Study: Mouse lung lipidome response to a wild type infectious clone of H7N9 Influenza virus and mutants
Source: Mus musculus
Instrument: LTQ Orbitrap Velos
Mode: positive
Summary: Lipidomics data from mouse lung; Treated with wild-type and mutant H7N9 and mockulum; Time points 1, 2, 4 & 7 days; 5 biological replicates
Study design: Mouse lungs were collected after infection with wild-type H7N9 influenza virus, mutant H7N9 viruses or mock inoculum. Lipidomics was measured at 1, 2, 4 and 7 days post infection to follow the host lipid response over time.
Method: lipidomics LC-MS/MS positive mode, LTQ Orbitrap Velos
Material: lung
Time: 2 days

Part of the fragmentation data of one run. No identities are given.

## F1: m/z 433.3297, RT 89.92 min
(275.0691,100)
(289.1387,83)
(320.8879,57)
(141.0687,56)
(127.1022,53)
(322.8963,42)
(85.1045,29)
(293.1165,28)
(307.1576,26)
(415.3606,26)
(148.9628,22)
(99.0411,16)
(319.0438,9)
(416.2978,7)
(210.8784,5)
(373.2607,5)
(238.9791,5)
(208.9245,4)

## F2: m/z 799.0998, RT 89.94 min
(739.6337,100)
(781.7521,76)
(780.7158,42)
(740.6874,32)
(755.6134,24)
(738.7244,20)
(741.7103,20)
(711.7041,15)
(753.7382,13)
(756.5659,12)
(605.3303,11)
(754.7902,11)
(765.5798,11)
(555.6042,11)
(653.4595,10)
(657.7020,10)
(725.7341,10)
(587.3737,9)
(411.0713,9)
(553.4562,9)
(547.4801,9)
(184.1083,8)

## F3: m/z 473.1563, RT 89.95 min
(195.0350,100)
(237.0817,38)
(296.9409,22)
(116.9675,19)
(103.0750,17)
(417.2173,16)
(267.1201,13)
(361.1562,12)
(255.1192,10)
(123.0411,9)
(209.0759,8)
(341.1571,8)
(325.1600,7)
(137.0563,6)
(181.0825,6)
(197.0760,5)
(253.1429,5)
(313.1600,4)
(100.1121,4)
(183.0610,4)
(193.0826,4)

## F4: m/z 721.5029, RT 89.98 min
(184.0724,100)
(185.0755,9)
(181.0832,7)
(123.0408,6)
(100.1122,6)
(297.3072,5)
(313.1673,5)
(504.9433,5)
(255.1209,5)
(313.3131,5)
(341.9522,4)
(630.8364,4)
(182.2370,4)
(420.8343,4)
(161.0013,4)
(643.9169,4)

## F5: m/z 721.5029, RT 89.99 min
(661.4773,100)
(703.6920,86)
(623.6033,46)
(184.0764,32)
(547.5297,28)
(647.4834,28)
(702.7931,27)
(591.6101,25)
(704.6257,21)
(645.4365,21)
(575.5759,20)
(663.5886,19)
(531.3808,19)
(687.4926,19)
(589.3972,18)
(601.5286,17)
(505.4418,16)
(597.6594,16)
(675.8955,16)
(595.4260,16)
(633.5087,16)
(636.4210,15)

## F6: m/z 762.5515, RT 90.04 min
(184.0725,100)
(100.1118,83)
(495.2640,20)
(551.3264,12)
(124.9995,5)
(185.0763,4)

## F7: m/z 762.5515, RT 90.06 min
(663.4952,100)
(184.0048,23)
(607.4838,10)
(744.7487,9)
(745.7336,5)

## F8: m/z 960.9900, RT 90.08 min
(943.8649,100)
(942.7845,76)
(902.9268,49)
(925.8790,35)
(886.8975,23)
(756.8016,18)
(842.7535,17)
(900.7570,17)
(925.0743,16)
(786.8608,14)
(715.1962,13)
(917.7604,11)
(661.5338,11)
(872.8074,10)
(766.9891,10)
(952.2402,9)
(755.6968,8)
(686.2052,8)
(688.7432,8)
(699.5950,7)
(875.9358,7)
(788.6342,7)
